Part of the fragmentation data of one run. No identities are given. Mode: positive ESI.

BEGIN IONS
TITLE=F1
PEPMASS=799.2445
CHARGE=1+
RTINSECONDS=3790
184.0729 100
265.2706 20
266.2745 14
185.0765 10
264.2682 8
449.4167 3
775.6910 2
643.4934 2
98.1243 2
END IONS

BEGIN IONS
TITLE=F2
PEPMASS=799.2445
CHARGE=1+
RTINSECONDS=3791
781.9027 100
184.0381 95
618.7307 76
616.8148 61
739.6470 58
617.8466 52
780.8414 50
265.2859 45
740.6794 30
636.8062 20
264.2477 20
615.8643 19
741.6962 19
634.8492 18
619.7351 18
635.8157 17
266.3008 16
755.7104 14
658.8453 12
763.8785 9
756.6744 9
767.8186 8
END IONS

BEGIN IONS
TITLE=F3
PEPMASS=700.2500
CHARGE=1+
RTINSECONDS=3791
221.0838 100
225.0425 97
149.0446 83
239.0943 68
299.0612 45
223.0803 33
295.1027 31
227.0385 30
301.0583 27
167.0551 26
226.0424 26
222.0845 25
281.0509 24
241.0909 21
240.0951 20
300.0618 18
297.1000 17
283.0485 14
151.0413 14
296.1035 11
371.1190 10
282.0509 10
END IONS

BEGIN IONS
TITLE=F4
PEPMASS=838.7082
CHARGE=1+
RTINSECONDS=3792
184.0730 100
146.9815 11
655.6281 7
779.6205 4
655.5450 4
633.5776 3
185.0766 3
773.5412 2
124.9998 2
104.1067 1
186.0776 1
END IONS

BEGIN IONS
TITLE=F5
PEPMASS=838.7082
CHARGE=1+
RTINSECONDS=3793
779.7642 100
653.6940 53
820.8212 35
697.8451 19
184.0612 17
791.8209 10
655.7317 10
778.9650 7
761.7067 7
658.8278 6
469.6706 5
821.9291 3
780.8644 3
795.4714 2
757.8285 2
654.9292 2
802.9449 2
803.8945 1
740.8966 1
806.9341 1
185.0478 1
729.7181 1
END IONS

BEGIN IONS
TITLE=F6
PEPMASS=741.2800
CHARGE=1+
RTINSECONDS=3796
723.8289 100
722.8298 71
609.8542 42
724.7327 28
683.2081 26
681.8124 24
624.9180 18
600.6857 16
608.9642 11
684.6587 11
680.8125 10
683.9388 10
697.7725 9
696.8374 9
666.8308 8
695.7518 7
599.9119 7
571.7758 6
711.8330 6
709.8335 6
372.4579 6
629.9214 6
END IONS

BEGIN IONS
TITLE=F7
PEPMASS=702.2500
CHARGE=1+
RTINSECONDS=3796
685.1210 100
371.1440 45
683.9268 40
297.0728 36
223.0454 30
221.0421 30
372.1354 24
373.1190 22
295.0862 20
222.0519 18
370.1480 18
296.0961 17
369.1186 15
298.0822 13
364.2768 12
445.1750 11
299.1062 9
447.1982 9
446.1989 8
224.0965 8
209.0717 7
669.6398 7
END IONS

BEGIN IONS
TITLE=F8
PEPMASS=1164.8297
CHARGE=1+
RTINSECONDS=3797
1147.1899 100
1105.2286 38
556.4610 30
515.3734 21
540.5753 20
921.3667 18
1133.1479 17
1033.1016 17
1148.3104 17
560.6104 17
1121.1807 16
603.8666 15
1031.5200 13
924.7485 13
1118.2332 12
458.5336 12
585.5558 11
1130.2588 11
558.6931 11
1156.1981 10
772.8401 10
1005.0779 10
END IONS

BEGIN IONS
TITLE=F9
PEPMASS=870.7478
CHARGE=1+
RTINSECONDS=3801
184.0729 100
185.0766 18
264.2680 12
186.0773 6
124.9996 3
309.2784 2
632.6340 2
282.2783 2
852.8246 1
123.1171 1
220.1334 1
146.9812 1
END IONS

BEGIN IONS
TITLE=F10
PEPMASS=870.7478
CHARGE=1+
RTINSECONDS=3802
794.8259 100
812.8098 58
852.9507 18
632.7350 16
811.8956 13
650.6854 11
790.6458 7
685.7142 7
807.6750 6
184.0382 5
795.6619 4
852.0248 4
813.7183 3
810.8970 2
838.9670 2
835.0582 1
853.9764 1
614.7572 1
814.8419 1
185.0652 1
793.2505 1
END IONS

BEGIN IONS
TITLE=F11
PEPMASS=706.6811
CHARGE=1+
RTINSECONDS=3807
688.7777 100
184.0609 85
648.7567 82
580.4796 65
579.4597 60
630.7988 50
689.7784 36
687.8331 34
565.7258 25
521.6554 20
671.7920 16
520.7905 15
674.8622 14
392.4622 11
648.0858 11
650.5692 10
646.8477 8
633.0836 8
601.7927 7
670.8591 7
659.8860 7
185.0245 7
END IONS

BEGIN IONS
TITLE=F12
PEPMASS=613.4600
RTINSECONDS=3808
264.2686 100
557.3992 83
501.3358 73
265.2719 55
613.4620 50
445.2738 42
496.5455 34
500.3288 14
550.5916 14
482.5301 11
539.3873 10
384.3837 5
398.3999 4
296.3311 4
412.4147 3
370.3677 3
389.2104 3
426.4304 3
118.1229 2
356.3529 2
352.3940 2
132.1382 2
END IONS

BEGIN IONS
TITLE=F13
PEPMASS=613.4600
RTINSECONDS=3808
557.4742 100
264.2951 64
501.4193 26
496.6653 19
265.2607 16
550.7103 13
594.7423 10
595.7179 8
366.4407 4
445.3625 4
539.4169 3
356.2975 3
500.6602 3
384.4500 2
558.4456 2
555.8450 2
370.4138 2
357.1988 1
596.6733 1
358.1869 1
367.4241 1
412.4965 1
END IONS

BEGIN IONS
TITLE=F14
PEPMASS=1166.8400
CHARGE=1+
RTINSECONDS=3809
1149.2373 100
542.5957 19
1135.0273 16
561.5566 14
1150.2164 12
514.4688 11
927.5580 11
591.5666 9
584.5621 9
1054.4640 9
521.5215 9
606.6491 8
540.4983 8
558.5146 8
953.1687 8
812.8081 8
520.6472 7
583.5841 7
528.5439 6
1107.1627 6
538.7909 6
556.4762 6
END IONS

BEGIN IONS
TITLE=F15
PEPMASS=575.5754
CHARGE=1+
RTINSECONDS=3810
557.6708 100
252.2908 48
253.2641 17
323.3482 15
351.3847 14
393.4348 14
309.3217 14
365.3858 13
407.4474 13
379.4170 13
519.6115 12
517.5908 12
337.3603 12
449.4976 11
281.2579 11
435.4987 11
421.4911 11
267.2606 10
518.6016 10
505.5852 9
295.2853 9
491.5739 9
END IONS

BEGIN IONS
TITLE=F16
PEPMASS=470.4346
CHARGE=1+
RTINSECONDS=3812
470.5509 100
469.8286 14
END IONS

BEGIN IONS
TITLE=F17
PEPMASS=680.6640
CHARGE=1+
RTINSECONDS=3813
662.7869 100
622.7112 42
663.7896 36
604.8096 22
624.5770 20
593.7488 15
645.8782 14
383.4143 9
661.7894 9
623.7430 9
644.7849 7
381.4216 7
620.6934 6
575.6813 5
621.7152 4
617.4452 4
648.7965 4
592.6841 3
634.8840 3
606.6169 3
650.7934 3
409.4774 3
END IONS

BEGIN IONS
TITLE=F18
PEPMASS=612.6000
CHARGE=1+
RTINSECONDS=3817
264.3091 100
594.7635 12
264.9701 7
366.4499 6
357.1402 4
595.7056 4
554.7060 3
356.2634 3
355.0912 2
555.7052 2
593.7443 2
247.3122 1
END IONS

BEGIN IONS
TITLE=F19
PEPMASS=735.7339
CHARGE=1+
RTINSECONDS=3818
184.0707 100
594.7184 55
717.8077 53
716.8737 30
718.7714 21
185.0427 17
648.8300 13
677.7614 13
675.7949 11
550.6051 8
703.8142 7
676.8446 7
593.6992 7
549.7035 6
630.7079 6
700.8329 5
479.4608 5
678.9260 4
699.8705 4
679.7135 4
604.8599 4
419.3142 4
END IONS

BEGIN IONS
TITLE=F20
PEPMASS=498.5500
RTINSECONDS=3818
479.8061 100
269.4372 15
297.4959 14
268.4484 12
296.5186 9
241.4139 8
240.4173 7
END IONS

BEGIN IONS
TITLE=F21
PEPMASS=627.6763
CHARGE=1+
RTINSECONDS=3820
496.5451 100
132.1383 20
627.6832 5
END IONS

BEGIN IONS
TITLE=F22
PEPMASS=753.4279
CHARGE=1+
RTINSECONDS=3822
379.3897 100
736.2872 50
361.4042 38
697.5873 25
339.9963 19
735.1207 6
392.4209 6
393.3218 5
622.8538 4
380.0305 4
641.6006 3
362.2899 2
734.3083 1
263.2425 1
277.3236 1
265.2444 1
698.2223 1
737.0343 1
636.8466 1
695.7089 1
END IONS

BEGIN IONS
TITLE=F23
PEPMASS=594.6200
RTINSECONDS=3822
295.3425 100
576.7343 95
267.2735 79
323.3513 57
309.3562 43
310.3472 40
239.2449 29
328.3766 21
327.3502 13
575.8270 12
300.3207 11
565.7079 8
577.6531 8
356.4367 6
311.3320 4
324.3780 4
534.7300 4
566.7788 4
268.3053 4
296.3659 3
552.6859 3
559.7033 2
END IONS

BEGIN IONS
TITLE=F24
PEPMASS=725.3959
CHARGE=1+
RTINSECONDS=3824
669.6122 100
351.4180 13
707.7772 11
613.5338 9
708.5304 7
364.3348 6
706.8036 6
670.2378 4
333.4066 4
594.7816 4
340.0375 3
666.7144 2
361.3110 2
608.8152 2
365.3954 2
627.7671 2
689.8066 1
END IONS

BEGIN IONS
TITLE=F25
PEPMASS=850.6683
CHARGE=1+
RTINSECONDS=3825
184.0120 100
709.7330 47
791.7034 39
807.6301 21
790.7004 18
832.8354 15
667.7289 5
831.8544 5
792.8293 5
246.1155 4
763.6876 3
818.8910 3
833.8174 3
184.7975 2
538.4930 2
554.4670 2
665.6442 2
841.0264 2
618.6619 2
566.5830 2
762.7429 1
752.8225 1
END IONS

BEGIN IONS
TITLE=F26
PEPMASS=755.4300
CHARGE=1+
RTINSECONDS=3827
379.4685 100
738.3668 99
381.4562 61
361.4135 26
341.0833 13
624.8468 12
737.1998 12
342.0872 12
340.0934 10
698.7488 5
614.7578 4
696.5386 4
681.8010 3
695.5397 3
699.7944 3
736.1138 3
739.3464 2
629.9087 2
393.3828 2
280.2416 2
728.1621 2
701.6576 2
END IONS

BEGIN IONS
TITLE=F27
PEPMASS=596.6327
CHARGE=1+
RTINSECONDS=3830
300.3613 100
578.7578 85
272.3237 47
296.3704 39
268.3063 32
324.3965 30
267.3237 29
295.3579 24
577.8160 21
323.3744 17
239.2910 13
240.2785 12
579.6719 10
536.6110 8
550.7276 8
329.3226 7
560.7292 7
301.2847 7
522.6971 7
297.3581 6
END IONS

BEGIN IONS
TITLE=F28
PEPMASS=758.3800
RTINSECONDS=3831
184.0732 100
758.3827 58
299.0616 11
339.2891 9
359.0280 8
415.0360 8
281.0509 7
355.0695 6
149.0448 6
341.0179 4
429.0887 4
221.0839 4
239.0946 3
367.3200 3
225.0426 3
503.1065 2
167.0553 2
420.3238 1
311.2572 1
END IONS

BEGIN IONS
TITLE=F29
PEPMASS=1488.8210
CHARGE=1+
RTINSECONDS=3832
1471.2649 100
1413.2028 60
925.9587 55
1098.5476 45
1333.1028 39
1452.8065 39
1185.0764 39
1428.2045 34
1186.1151 34
688.8115 32
890.0864 32
1389.5635 32
1472.8995 30
1303.4059 25
1226.9944 24
1072.0548 24
798.6179 23
913.6938 23
745.6460 22
604.6211 21
1379.6737 21
1427.4561 20
END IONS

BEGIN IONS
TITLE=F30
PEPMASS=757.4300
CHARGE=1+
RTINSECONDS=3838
381.4081 100
739.8396 91
740.5089 88
380.4177 48
738.8528 38
363.4377 29
379.3956 28
342.0080 19
362.4325 17
697.7479 16
383.4499 15
698.7148 13
640.7614 10
184.0684 8
625.8818 7
343.1370 7
699.8867 6
364.4431 5
681.8265 5
573.6534 5
701.7572 5
725.8289 4
END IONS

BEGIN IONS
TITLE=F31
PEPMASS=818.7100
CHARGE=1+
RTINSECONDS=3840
184.0202 100
800.7715 55
184.9904 41
186.0089 26
355.0571 11
187.1180 3
798.9718 3
281.0417 3
503.0924 2
633.6996 2
801.6794 2
758.8403 2
429.2189 1
759.7126 1
782.9189 1
END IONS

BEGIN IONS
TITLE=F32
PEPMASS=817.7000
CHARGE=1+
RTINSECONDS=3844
184.0913 100
799.8003 31
185.0946 26
186.0769 9
800.5585 2
END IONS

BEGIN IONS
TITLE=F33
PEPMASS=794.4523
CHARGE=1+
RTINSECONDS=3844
264.2684 100
184.0732 34
252.2682 12
282.2792 10
616.6396 4
632.6329 3
368.3893 2
614.6224 2
602.6255 1
95.0854 1
266.2835 1
END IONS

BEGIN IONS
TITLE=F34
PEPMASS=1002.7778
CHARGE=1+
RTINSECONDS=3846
985.1021 100
660.8228 27
943.1274 13
970.8730 11
986.0883 10
984.4724 9
629.8439 7
957.0265 6
678.9033 5
841.0013 5
871.0309 5
549.6058 4
944.9929 4
967.2479 4
577.6274 4
609.7726 3
829.0626 3
874.9475 3
762.8131 3
883.1023 3
886.9448 3
658.8540 3
END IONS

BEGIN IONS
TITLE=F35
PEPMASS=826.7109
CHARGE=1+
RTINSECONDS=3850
685.7451 100
808.8848 77
184.0343 53
767.7842 41
783.7302 17
646.8392 11
766.8815 8
808.0643 8
809.7635 7
641.6987 5
768.8558 5
643.6600 4
797.1642 4
770.6940 3
780.7957 3
790.9834 3
627.7148 3
739.6151 2
714.7859 2
684.7837 2
185.0879 2
363.3369 2
END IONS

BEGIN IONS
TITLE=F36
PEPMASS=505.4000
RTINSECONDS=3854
487.5818 100
151.0596 10
193.1089 10
421.4665 9
488.5270 9
123.0705 8
486.6501 7
137.1067 6
361.4207 6
351.4333 6
449.4515 5
473.5213 5
109.0483 5
365.3823 5
165.1762 4
407.4701 4
323.3176 4
447.4470 4
433.5101 3
267.2848 3
295.3360 3
253.1319 3
END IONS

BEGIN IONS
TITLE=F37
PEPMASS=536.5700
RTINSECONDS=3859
519.1458 100
503.1788 29
281.0742 15
517.7992 4
501.6768 3
368.4514 2
478.5616 2
520.3213 1
END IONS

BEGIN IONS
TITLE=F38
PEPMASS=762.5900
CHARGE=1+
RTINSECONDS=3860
184.0236 100
744.8422 15
577.5778 13
184.9622 11
743.8677 6
534.6475 4
535.6927 4
702.8617 3
621.7014 3
186.0185 3
730.8997 2
505.2507 2
506.3425 2
701.7783 2
283.0045 2
745.8290 2
729.9397 2
507.2686 2
638.8342 1
433.1648 1
431.1763 1
704.7719 1
END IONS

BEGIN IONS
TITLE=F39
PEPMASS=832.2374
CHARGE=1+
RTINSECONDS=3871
355.0697 100
299.0616 50
221.0841 37
149.0448 33
359.0284 28
281.0510 28
285.0095 25
239.0947 24
415.0363 24
225.0427 20
341.0176 13
167.0554 11
184.0732 11
344.9762 10
400.9848 9
429.0884 6
418.9952 6
266.9987 3
489.0551 2
326.9655 2
295.1031 2
475.0028 2
END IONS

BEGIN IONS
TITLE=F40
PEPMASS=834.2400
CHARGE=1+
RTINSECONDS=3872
355.0696 100
357.0672 63
299.0615 62
149.0448 58
221.0840 53
356.0701 51
281.0509 35
239.0946 34
285.0093 32
225.0429 28
359.0282 28
301.0583 24
300.0621 21
361.0256 20
184.0731 19
167.0553 18
417.0345 17
415.0360 17
341.0171 13
223.0803 13
416.0366 12
287.0064 12
END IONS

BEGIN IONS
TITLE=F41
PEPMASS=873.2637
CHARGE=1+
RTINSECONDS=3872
184.0731 100
146.9814 10
246.0903 7
814.5722 7
813.5812 6
761.5156 5
258.1652 5
299.2106 5
107.0860 5
515.5630 5
192.2394 5
424.3094 4
642.0407 4
171.1496 4
223.9937 4
553.9256 4
276.2465 4
143.8522 4
448.2051 4
275.2459 4
522.3789 4
548.4896 4
END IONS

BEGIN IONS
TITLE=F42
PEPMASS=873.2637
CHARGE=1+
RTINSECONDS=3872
813.7202 100
854.9093 95
814.7438 56
855.9729 52
687.8345 25
812.8794 16
836.8457 14
817.6494 12
785.8860 12
184.1125 11
599.6307 11
841.0837 11
856.7979 8
815.9565 8
711.0328 7
690.8076 7
826.9241 6
742.9241 5
837.9045 5
730.9744 5
603.7762 5
760.9725 5
END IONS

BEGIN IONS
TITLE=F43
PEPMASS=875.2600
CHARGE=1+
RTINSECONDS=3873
831.8254 100
733.8148 81
857.9218 73
856.9136 71
815.8011 58
832.8640 46
734.8353 46
690.9025 41
689.7943 33
184.0816 33
816.8688 28
814.9677 25
819.7977 13
840.2698 12
683.9886 11
801.7209 11
839.0292 11
833.5710 10
550.5228 8
818.9120 8
787.9087 8
782.9382 7
END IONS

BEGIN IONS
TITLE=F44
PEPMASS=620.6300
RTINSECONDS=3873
602.7359 100
265.2880 27
601.7953 19
264.2804 19
590.7572 13
251.2772 9
266.2770 9
250.2732 8
252.2599 4
592.7748 4
589.7635 3
603.6287 3
283.3247 3
354.4167 2
282.3157 2
588.7368 2
284.3195 2
323.3939 2
600.7471 2
298.3491 1
269.3102 1
584.8376 1
END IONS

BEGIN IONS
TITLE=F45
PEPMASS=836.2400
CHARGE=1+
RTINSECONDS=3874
357.0672 100
184.0731 85
355.0696 55
652.5994 55
149.0447 53
301.0585 51
356.0699 50
221.0840 49
299.0616 46
358.0674 39
239.0946 30
361.0255 30
300.0620 28
359.0612 26
283.0477 25
223.0804 25
281.0510 24
225.0426 23
417.0339 22
285.0091 22
776.5923 20
151.0415 20
END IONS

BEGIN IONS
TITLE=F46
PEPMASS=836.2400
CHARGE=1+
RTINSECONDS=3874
357.1182 100
355.1208 52
356.1169 50
776.7808 49
358.1113 39
359.1187 33
283.0639 20
777.7631 20
505.2777 17
507.1996 17
819.1472 17
281.0798 14
431.2118 13
282.0681 12
506.1963 10
817.8212 8
267.0350 8
269.0248 7
284.0859 7
433.1869 7
184.0445 6
581.2341 6
END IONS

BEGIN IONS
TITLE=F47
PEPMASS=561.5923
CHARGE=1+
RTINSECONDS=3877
543.6834 100
542.7172 13
503.6090 12
544.6747 9
525.6074 8
519.6729 7
435.5231 6
309.3528 5
123.1252 5
151.1455 4
165.1780 4
515.6699 4
351.4149 4
207.2234 3
529.7609 3
337.3765 3
491.6907 3
291.3156 3
463.6945 3
533.7431 3
504.6992 3
375.4094 2
END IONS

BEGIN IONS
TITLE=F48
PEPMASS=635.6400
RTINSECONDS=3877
617.6952 100
618.7909 39
579.5795 22
429.4625 20
599.7249 13
369.2792 11
245.1378 10
577.6946 10
603.8222 8
430.5162 6
575.7466 6
301.2468 6
600.8328 6
589.7920 4
165.1927 4
285.3395 4
561.6942 4
325.3530 4
295.3077 4
284.3253 4
560.8558 3
257.1484 3
END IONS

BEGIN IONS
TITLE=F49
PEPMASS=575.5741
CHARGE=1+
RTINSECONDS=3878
557.6921 100
556.8098 16
539.6815 11
558.6418 9
393.4586 9
323.3653 8
407.4418 8
351.4156 8
309.3415 8
491.5618 8
281.2816 8
435.5222 7
295.3047 7
449.5259 7
379.4291 7
519.6002 7
337.4120 6
529.6883 6
543.6384 6
267.2334 6
505.6927 5
533.6752 5
END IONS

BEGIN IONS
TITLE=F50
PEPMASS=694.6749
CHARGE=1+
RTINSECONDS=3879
677.7560 100
676.7891 94
636.7128 27
675.8796 14
659.7729 14
658.8577 6
678.4873 6
634.8347 6
638.6175 5
662.8476 5
618.7357 5
606.7806 4
577.7023 4
426.4812 3
323.3581 3
637.6400 3
631.7983 3
356.4244 3
607.8551 3
395.4355 3
641.8419 2
639.6885 2
END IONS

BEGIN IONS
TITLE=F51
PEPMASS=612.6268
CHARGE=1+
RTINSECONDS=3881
357.1393 100
594.7538 78
355.1150 49
262.2813 41
356.1211 40
595.6796 24
554.6068 20
358.0769 15
555.6808 13
191.1059 12
264.3047 12
593.7631 12
547.6844 10
559.7485 10
540.7126 10
283.2255 8
580.6781 7
577.8162 7
373.2012 6
556.5845 6
552.6436 6
529.8094 6
END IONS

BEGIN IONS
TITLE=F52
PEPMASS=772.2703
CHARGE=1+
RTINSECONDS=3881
221.0841 100
184.0732 93
225.0428 81
239.0947 67
149.0448 58
299.0616 52
295.1030 35
281.0510 28
167.0554 18
369.1217 15
355.0697 14
313.1135 7
207.0319 5
209.0114 3
227.0218 3
285.0096 3
147.0652 3
359.0279 3
309.2786 2
339.2895 2
124.9997 2
429.0896 1
END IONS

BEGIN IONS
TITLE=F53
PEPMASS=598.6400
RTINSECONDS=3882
598.6384 100
246.1846 6
201.1270 5
204.1375 3
579.6251 3
202.1301 2
526.5007 2
554.5216 1
END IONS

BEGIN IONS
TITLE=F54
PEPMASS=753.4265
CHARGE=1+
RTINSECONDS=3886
379.4081 100
736.2601 56
361.4132 36
340.0470 17
697.6632 13
392.3290 11
734.9205 10
393.4151 7
696.8051 7
622.8968 5
695.7590 3
380.1284 3
364.3021 2
693.9358 2
710.7234 2
291.3376 1
365.3567 1
736.9918 1
709.7098 1
611.7736 1
628.7906 1
362.3875 1
END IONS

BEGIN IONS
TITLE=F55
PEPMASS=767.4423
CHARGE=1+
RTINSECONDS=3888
393.4534 100
749.8044 39
750.5492 39
375.4273 31
711.6990 24
626.6451 21
339.9975 17
748.9784 14
650.8118 6
693.6705 5
707.7675 4
723.7830 4
636.8317 4
710.9141 4
625.6749 4
586.6968 3
669.6519 3
708.7349 3
709.7935 3
184.1339 2
627.6665 2
655.6641 2
END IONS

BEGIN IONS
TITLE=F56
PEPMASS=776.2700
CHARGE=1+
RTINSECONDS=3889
759.2076 100
184.0773 83
371.1603 82
297.1131 52
221.0874 49
223.0576 45
295.0725 37
757.9252 37
370.1720 35
372.1660 32
392.3530 32
222.0622 27
296.1310 27
369.1697 26
373.1282 24
298.1398 18
652.7633 14
283.1052 14
207.0396 14
445.2213 14
209.0190 12
224.0903 12
END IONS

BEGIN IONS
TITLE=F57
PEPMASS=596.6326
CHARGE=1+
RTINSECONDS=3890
579.7166 100
578.7564 77
560.6814 48
561.7126 28
201.2418 14
577.8076 13
521.7668 13
543.7218 13
340.3863 11
562.7781 9
540.7841 8
END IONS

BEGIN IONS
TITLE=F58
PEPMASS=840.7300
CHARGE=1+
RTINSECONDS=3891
184.0730 100
657.6316 32
781.6248 26
146.9816 11
656.6265 6
185.0762 4
207.9981 3
780.6141 3
124.9997 3
775.5385 2
655.5471 2
822.7809 2
635.6556 2
633.5623 1
699.6030 1
95.0849 1
225.7802 1
END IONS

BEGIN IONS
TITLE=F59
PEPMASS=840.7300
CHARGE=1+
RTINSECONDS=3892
781.7748 100
822.8608 45
655.7264 35
780.8228 9
793.7937 8
699.7612 7
184.0692 6
660.9070 6
782.7887 5
657.8124 4
823.8328 3
763.7198 3
797.7017 3
656.7689 2
804.9137 2
794.9037 2
808.8882 2
654.7509 2
759.9329 1
742.9100 1
679.0239 1
753.0195 1
END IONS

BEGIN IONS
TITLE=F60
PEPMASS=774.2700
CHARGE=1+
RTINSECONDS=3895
184.0731 100
221.0839 49
225.0426 42
149.0447 35
239.0944 32
299.0613 22
295.1028 15
222.0842 13
223.0803 12
167.0552 12
227.0387 11
281.0508 11
301.0587 11
226.0428 10
241.0913 10
300.0616 8
240.0953 8
297.1004 7
283.0476 5
151.0412 5
296.1035 5
369.1212 5
END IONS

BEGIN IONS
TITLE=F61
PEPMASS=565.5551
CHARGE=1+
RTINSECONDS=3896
547.6780 100
309.3555 94
536.7050 90
537.6954 84
546.6834 58
281.3248 37
253.2202 28
297.3164 27
291.3240 27
506.6049 18
548.5968 18
507.6086 15
183.1523 14
327.3839 14
155.0983 14
197.2313 13
169.1599 12
299.3309 12
141.1674 10
127.0932 10
282.3280 9
523.6478 9
END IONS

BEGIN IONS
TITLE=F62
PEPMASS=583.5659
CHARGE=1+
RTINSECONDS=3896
565.6771 100
566.5999 29
527.6282 20
564.7728 16
548.6833 15
313.3186 9
229.2386 8
191.1980 7
526.8861 5
547.7396 5
523.2079 4
519.8484 4
298.3222 4
540.7778 4
283.3012 4
525.5305 4
528.6030 3
485.5710 3
205.2033 3
538.8884 3
508.7856 3
524.7609 3
END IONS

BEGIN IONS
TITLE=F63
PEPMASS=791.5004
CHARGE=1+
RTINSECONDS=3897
436.4894 100
418.4608 54
651.7136 47
774.9241 44
435.4851 35
607.6555 31
775.6582 26
668.8376 22
322.0001 21
417.3947 19
773.8749 17
560.6783 13
184.0269 12
520.6873 11
612.7620 7
323.0336 7
736.6880 7
606.7016 5
732.8422 5
605.6937 4
760.8408 4
733.6544 3
END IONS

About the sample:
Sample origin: Homo sapiens
MS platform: LTQ Orbitrap Velos
Study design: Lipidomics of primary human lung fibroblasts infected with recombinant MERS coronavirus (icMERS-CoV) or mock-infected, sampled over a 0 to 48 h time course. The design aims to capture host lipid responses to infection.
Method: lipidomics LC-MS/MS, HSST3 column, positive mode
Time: 24 h
Treatment: mock infection (control)
Material: primary lung fibroblasts
Title: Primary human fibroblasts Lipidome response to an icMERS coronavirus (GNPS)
